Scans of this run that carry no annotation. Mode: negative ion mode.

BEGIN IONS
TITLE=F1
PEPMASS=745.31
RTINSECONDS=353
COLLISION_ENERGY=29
249.29 484
277.19 999
485.24 68
513.27 97
END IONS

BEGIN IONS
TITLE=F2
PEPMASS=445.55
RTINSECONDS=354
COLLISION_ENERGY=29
190.96 123
295.40 47
313.35 999
314.36 191
331.29 179
332.25 50
415.39 384
416.37 126
427.47 138
428.49 59
END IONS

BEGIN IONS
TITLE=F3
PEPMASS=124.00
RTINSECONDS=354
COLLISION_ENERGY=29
59.82 74
61.77 336
79.11 77
79.79 144
90.71 294
96.86 120
104.91 73
123.80 999
END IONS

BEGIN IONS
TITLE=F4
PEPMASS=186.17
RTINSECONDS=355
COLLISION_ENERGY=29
87.81 37
88.73 49
89.66 98
90.79 162
91.76 235
92.74 115
93.88 35
110.85 41
111.71 60
114.84 48
115.90 151
116.96 164
121.93 134
122.96 201
123.87 424
125.06 447
128.79 44
134.77 123
135.80 122
136.86 42
140.01 85
140.89 171
141.95 40
145.98 129
146.89 517
148.04 529
149.04 144
152.93 48
154.05 75
155.03 53
165.04 35
165.93 416
166.93 999
168.07 653
169.08 73
186.09 70
END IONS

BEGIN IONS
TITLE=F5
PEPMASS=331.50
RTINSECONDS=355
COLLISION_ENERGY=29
313.28 999
314.30 226
331.27 232
END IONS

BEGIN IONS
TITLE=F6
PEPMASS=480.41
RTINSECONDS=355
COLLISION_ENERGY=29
409.33 999
410.41 158
423.49 73
424.46 673
425.49 160
437.27 38
END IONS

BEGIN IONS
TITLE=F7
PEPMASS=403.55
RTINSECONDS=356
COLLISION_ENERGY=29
148.89 109
313.33 784
314.23 193
331.30 155
332.37 37
387.41 999
388.38 281
END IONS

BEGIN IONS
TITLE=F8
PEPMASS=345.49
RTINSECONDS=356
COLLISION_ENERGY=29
313.31 999
314.31 239
331.26 270
332.25 71
END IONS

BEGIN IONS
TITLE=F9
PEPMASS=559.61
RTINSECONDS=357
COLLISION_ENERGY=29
427.49 999
428.47 336
END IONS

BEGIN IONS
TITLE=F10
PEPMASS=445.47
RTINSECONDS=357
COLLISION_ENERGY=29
190.96 112
295.33 45
313.29 999
314.34 209
331.22 179
332.35 40
415.33 391
416.34 122
427.40 128
428.55 48
END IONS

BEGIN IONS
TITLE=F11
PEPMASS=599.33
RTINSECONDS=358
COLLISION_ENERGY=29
523.58 45
541.44 999
581.44 784
END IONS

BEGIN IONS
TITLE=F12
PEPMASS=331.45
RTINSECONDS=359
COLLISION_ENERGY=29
313.38 999
314.35 206
331.36 239
END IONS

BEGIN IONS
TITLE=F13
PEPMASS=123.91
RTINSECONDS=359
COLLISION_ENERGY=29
59.95 48
61.67 293
79.14 76
79.86 190
80.93 33
90.74 333
123.82 999
END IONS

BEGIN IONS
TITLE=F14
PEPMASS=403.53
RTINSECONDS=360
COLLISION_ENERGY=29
148.76 106
313.37 831
314.31 152
331.35 171
332.39 43
387.26 999
388.29 320
END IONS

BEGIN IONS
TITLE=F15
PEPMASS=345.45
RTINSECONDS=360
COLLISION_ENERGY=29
313.28 999
314.27 235
331.26 277
332.21 75
END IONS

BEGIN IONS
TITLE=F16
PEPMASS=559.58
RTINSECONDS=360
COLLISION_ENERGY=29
427.44 999
428.43 318
END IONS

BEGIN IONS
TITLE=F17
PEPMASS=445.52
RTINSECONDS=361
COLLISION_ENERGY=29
190.97 107
295.29 51
313.27 999
314.23 212
331.22 183
332.38 36
415.32 377
416.30 126
427.43 141
428.46 47
END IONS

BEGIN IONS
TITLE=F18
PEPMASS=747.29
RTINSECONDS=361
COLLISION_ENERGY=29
249.22 149
251.25 507
277.21 999
278.30 48
279.29 152
487.36 41
511.43 40
513.12 74
655.69 50
END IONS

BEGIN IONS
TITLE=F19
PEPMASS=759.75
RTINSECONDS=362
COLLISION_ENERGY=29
627.61 999
628.63 429
END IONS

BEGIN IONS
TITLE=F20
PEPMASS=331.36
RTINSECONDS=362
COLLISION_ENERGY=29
313.26 999
314.23 245
331.33 254
END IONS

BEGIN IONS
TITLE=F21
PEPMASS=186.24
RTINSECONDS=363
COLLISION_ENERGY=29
71.88 34
88.89 72
89.93 49
90.76 133
91.85 188
92.73 169
93.86 38
104.92 37
110.63 57
114.91 46
115.81 163
116.92 100
121.89 130
123.03 173
123.88 463
124.99 390
126.01 40
134.87 94
135.80 48
140.01 58
140.97 135
142.02 47
145.95 97
146.89 377
147.96 403
148.94 161
152.84 33
153.94 30
154.87 82
165.80 277
166.93 999
168.03 586
169.01 63
186.10 71
END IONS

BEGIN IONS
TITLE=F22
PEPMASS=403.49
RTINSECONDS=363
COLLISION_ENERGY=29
148.98 105
313.32 782
314.30 168
331.38 151
332.42 40
387.32 999
388.32 309
END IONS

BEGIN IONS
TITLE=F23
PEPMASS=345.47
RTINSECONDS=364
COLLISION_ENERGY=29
313.29 999
314.28 219
331.19 267
332.29 70
END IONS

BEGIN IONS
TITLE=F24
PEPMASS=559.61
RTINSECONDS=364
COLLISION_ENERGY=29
427.40 999
428.42 328
END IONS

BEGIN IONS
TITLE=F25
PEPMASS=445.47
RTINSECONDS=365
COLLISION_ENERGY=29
190.98 120
295.21 50
313.26 999
314.30 195
331.32 171
332.39 44
415.40 364
416.44 126
427.34 141
428.40 46
END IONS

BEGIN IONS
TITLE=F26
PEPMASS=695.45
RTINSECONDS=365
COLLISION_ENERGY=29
279.11 750
280.18 33
415.26 999
416.38 41
433.26 444
459.33 31
END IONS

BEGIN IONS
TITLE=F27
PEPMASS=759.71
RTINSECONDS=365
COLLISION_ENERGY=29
627.67 999
628.69 418
END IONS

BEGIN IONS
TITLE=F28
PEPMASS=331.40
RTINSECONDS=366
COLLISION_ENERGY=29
313.23 999
314.21 232
331.23 258
END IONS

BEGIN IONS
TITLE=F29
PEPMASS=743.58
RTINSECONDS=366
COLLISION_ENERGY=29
279.30 95
505.36 264
506.61 207
507.39 999
508.31 152
741.76 82
743.81 47
END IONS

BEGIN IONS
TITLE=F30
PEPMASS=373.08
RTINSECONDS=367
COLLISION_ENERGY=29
255.21 100
331.22 60
341.28 999
342.34 214
355.29 114
359.27 250
360.39 70
373.35 54
END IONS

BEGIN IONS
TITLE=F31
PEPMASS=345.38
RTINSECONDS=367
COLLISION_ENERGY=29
313.26 999
314.24 238
331.28 282
332.20 77
END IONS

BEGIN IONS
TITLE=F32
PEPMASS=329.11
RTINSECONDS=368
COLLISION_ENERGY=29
170.95 57
255.22 140
292.58 34
293.48 73
297.45 52
310.37 127
311.29 999
312.35 288
313.54 40
329.38 73
END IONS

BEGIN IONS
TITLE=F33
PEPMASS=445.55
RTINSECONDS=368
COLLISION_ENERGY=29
177.00 44
190.97 125
295.32 50
313.19 999
314.23 210
331.25 186
332.29 47
415.46 365
416.49 135
427.42 132
428.37 57
END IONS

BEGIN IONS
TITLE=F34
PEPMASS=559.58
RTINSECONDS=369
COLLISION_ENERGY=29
427.48 999
428.49 353
END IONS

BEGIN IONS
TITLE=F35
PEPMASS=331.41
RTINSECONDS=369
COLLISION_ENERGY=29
313.17 999
314.22 240
331.22 258
END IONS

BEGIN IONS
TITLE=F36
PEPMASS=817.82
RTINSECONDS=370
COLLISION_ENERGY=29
537.30 999
538.35 298
560.40 47
561.33 506
562.30 124
END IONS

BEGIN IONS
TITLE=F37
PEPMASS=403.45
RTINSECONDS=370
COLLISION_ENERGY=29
148.93 113
313.24 762
314.29 174
331.27 140
332.34 33
387.29 999
388.31 301
END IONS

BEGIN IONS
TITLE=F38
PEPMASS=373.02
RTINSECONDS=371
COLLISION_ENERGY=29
331.32 44
341.35 999
342.44 156
354.28 60
355.21 95
356.21 31
359.32 381
360.48 58
373.33 56
END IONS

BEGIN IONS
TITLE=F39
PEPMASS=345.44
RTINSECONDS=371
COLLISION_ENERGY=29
313.35 999
314.34 202
331.36 274
332.40 67
END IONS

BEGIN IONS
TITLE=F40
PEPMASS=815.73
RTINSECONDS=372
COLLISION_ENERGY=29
537.24 999
538.41 247
559.37 750
560.28 182
END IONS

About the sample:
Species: Nicotiana tabacum
Method: LC-MS negative ion mode, Thermo LTQ
Material: leaf
Strain: White Burley
Dataset: M-CMV infected Nicotiana tabacum
Repository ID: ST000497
